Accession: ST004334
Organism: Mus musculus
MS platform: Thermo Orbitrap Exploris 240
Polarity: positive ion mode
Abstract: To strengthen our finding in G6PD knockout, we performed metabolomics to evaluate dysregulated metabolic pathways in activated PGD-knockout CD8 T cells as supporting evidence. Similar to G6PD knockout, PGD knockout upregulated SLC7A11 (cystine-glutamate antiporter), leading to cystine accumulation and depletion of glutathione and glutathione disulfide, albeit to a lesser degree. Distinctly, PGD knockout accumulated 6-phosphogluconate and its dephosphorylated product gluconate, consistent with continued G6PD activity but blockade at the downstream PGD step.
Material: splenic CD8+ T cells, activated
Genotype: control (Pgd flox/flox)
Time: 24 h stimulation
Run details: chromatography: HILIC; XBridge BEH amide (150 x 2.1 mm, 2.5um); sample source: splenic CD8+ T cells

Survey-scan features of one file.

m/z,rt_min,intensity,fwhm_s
156.077,14.10,5.2e4,14
212.897,14.10,4.3e4,21
343.211,14.10,4.0e4,20
395.195,14.10,3.5e4,37
300.169,14.12,5.3e5,39
315.152,14.12,2.1e5,7
340.028,14.12,1.7e5,16
123.055,14.12,1.1e5,7
301.153,14.12,1.1e5,25
363.999,14.12,9.2e4,18
168.123,14.12,9.2e4,54
436.342,14.12,7.2e4,24
221.897,14.12,6.6e4,19
151.012,14.12,4.3e4,28
303.149,14.12,3.7e4,26
171.138,14.12,3.6e4,202
135.102,14.15,6.5e5,14
274.106,14.15,9.5e4,30
288.253,14.15,8.0e4,49
624.236,14.15,6.7e4,47
279.159,14.15,6.1e4,47
431.264,14.15,4.8e4,21
123.964,14.17,1.4e5,15
186.160,14.17,5.8e4,27
156.102,14.17,5.0e4,9
210.899,14.17,4.5e4,19
188.007,14.17,4.2e4,23
453.237,14.17,4.1e4,16
132.964,14.17,3.6e4,40
233.915,14.19,5.2e5,36
121.966,14.19,3.4e5,18
382.200,14.19,1.5e5,18
186.008,14.19,1.0e5,23
237.911,14.19,8.5e4,27
409.200,14.19,8.0e4,18
392.287,14.19,7.0e4,46
311.163,14.19,5.7e4,26
136.062,14.19,4.9e4,28
324.846,14.19,3.5e4,21
171.149,14.22,3.1e5,195
167.154,14.22,2.6e5,26
149.013,14.22,9.6e4,30
142.948,14.22,6.3e4,22
176.961,14.22,6.1e4,22
328.200,14.22,6.0e4,28
338.163,14.22,4.3e4,43
403.232,14.22,3.9e4,18
304.124,14.24,1.3e5,14
219.104,14.24,6.4e4,26
993.505,14.24,6.1e4,10
300.184,14.24,4.6e4,20
993.304,14.24,4.4e4,6
240.990,14.27,6.3e4,19
993.705,14.27,5.8e4,8
993.906,14.27,3.9e4,10
223.045,14.30,7.8e4,21
286.113,14.30,6.8e4,20
198.943,14.30,4.1e4,21
200.998,14.33,1.2e5,21
164.128,14.33,9.4e4,42
195.128,14.33,3.8e4,32
157.083,14.36,5.8e5,18
195.118,14.36,4.6e4,23
130.966,14.39,7.7e4,50
239.142,14.39,3.6e4,11
122.081,14.42,9.4e4,25
163.075,14.42,7.1e4,121
149.023,14.42,5.9e4,115
315.152,14.45,3.5e5,8
295.150,14.45,1.0e5,11
337.171,14.45,5.4e4,8
131.118,14.48,1.7e5,45
158.922,14.48,6.3e4,10
297.022,14.48,3.6e4,10
173.057,14.51,6.5e5,6
375.098,14.51,4.4e4,13
174.896,14.55,3.6e5,10
162.009,14.55,1.0e5,47
136.940,14.58,3.3e5,6
178.873,14.58,3.1e5,6
212.852,14.61,5.0e5,9
202.155,14.61,3.0e5,17
250.941,14.61,6.1e4,52
252.939,14.61,5.9e4,49
160.901,14.70,5.8e5,12
176.868,14.70,5.5e4,21
202.155,14.74,3.8e5,14
222.029,14.77,2.4e5,34
545.959,14.77,4.4e4,37
233.086,14.79,4.5e4,33
202.078,14.83,6.2e5,32
176.869,14.86,1.3e5,22
178.877,14.86,6.6e4,17
231.099,14.86,4.6e4,34
650.633,14.86,3.6e4,26
176.892,14.88,4.8e4,40
233.071,14.88,4.5e4,33
176.870,14.90,1.8e5,15
233.072,14.90,3.6e4,17
278.108,14.92,4.8e5,38
235.077,14.92,3.5e5,34
323.129,14.92,1.3e5,36
259.985,14.92,5.5e4,26
812.589,14.92,4.6e4,22
352.762,14.92,4.3e4,24
214.850,14.94,2.8e5,27
176.871,14.94,2.6e5,19
640.699,14.94,1.5e5,22
372.752,14.94,8.3e4,28
227.658,14.94,6.6e4,13
181.033,14.94,4.7e4,23
277.095,14.94,4.1e4,22
315.791,14.94,4.0e4,23
431.264,14.94,3.7e4,19
279.103,14.97,3.1e5,37
399.144,14.97,2.5e5,15
514.700,14.97,1.8e5,26
412.764,14.97,1.2e5,20
838.613,14.97,1.2e5,21
332.817,14.97,9.3e4,19
338.832,14.97,8.4e4,23
840.611,14.97,7.9e4,21
612.677,14.97,6.2e4,23
472.786,14.97,5.5e4,15
140.936,14.97,4.7e4,23
480.740,14.97,4.5e4,19
123.055,14.97,4.1e4,6
674.678,14.97,3.8e4,18
316.786,14.99,6.3e5,23
332.894,14.99,5.8e5,18
476.744,14.99,5.5e5,22
414.744,14.99,4.9e5,23
676.657,14.99,2.9e5,22
330.819,14.99,2.6e5,18
274.852,14.99,2.6e5,19
409.183,14.99,2.3e5,40
167.154,14.99,1.8e5,22
306.774,14.99,1.6e5,33
252.806,14.99,1.4e5,26
374.808,14.99,1.1e5,18
179.035,14.99,1.1e5,22
388.720,14.99,9.5e4,35
516.698,14.99,8.9e4,26
453.209,14.99,7.6e4,37
201.089,14.99,6.7e4,31
308.772,14.99,6.1e4,31
740.655,14.99,5.6e4,22
712.633,14.99,5.4e4,22
336.053,14.99,5.3e4,14
470.806,14.99,5.2e4,14
512.721,14.99,3.9e4,22
418.740,14.99,3.8e4,22
580.696,14.99,3.5e4,19
250.808,15.01,5.2e5,28
290.884,15.01,4.9e5,19
180.871,15.01,3.8e5,23
576.700,15.01,3.2e5,21
292.882,15.01,1.4e5,18
776.613,15.01,1.2e5,22
350.764,15.01,1.2e5,24
738.657,15.01,9.7e4,21
138.919,15.01,9.3e4,23
876.569,15.01,7.8e4,21
450.720,15.01,7.0e4,23
550.676,15.01,6.6e4,31
614.656,15.01,6.2e4,26
310.829,15.01,5.9e4,39
348.784,15.01,5.2e4,38
438.788,15.01,5.1e4,21
390.718,15.01,4.3e4,35
178.868,15.01,4.0e4,26
638.701,15.02,3.0e5,23
176.871,15.02,2.3e5,6
370.754,15.02,2.1e5,28
192.906,15.02,1.6e5,18
318.784,15.02,8.2e4,23
538.744,15.02,7.4e4,21
312.808,15.02,6.3e4,24
374.827,15.02,5.4e4,16
616.654,15.02,4.1e4,23
430.871,15.02,4.0e4,14
416.742,15.04,2.0e5,24
334.892,15.04,1.6e5,18
372.829,15.04,1.5e5,18
474.765,15.04,8.1e4,19
236.838,15.04,6.3e4,22
227.660,15.04,5.9e4,8
137.935,15.04,5.2e4,23
238.913,15.04,4.7e4,19
680.653,15.04,4.2e4,22
380.784,15.04,3.8e4,24
127.123,15.04,3.6e4,33
452.699,15.06,5.0e4,28
234.082,15.08,4.4e5,37
176.881,15.08,1.4e5,17
429.240,15.08,7.4e4,37
279.109,15.08,4.3e4,25
762.637,15.09,3.5e4,8
176.879,15.11,1.5e5,26
460.770,15.11,1.4e5,7
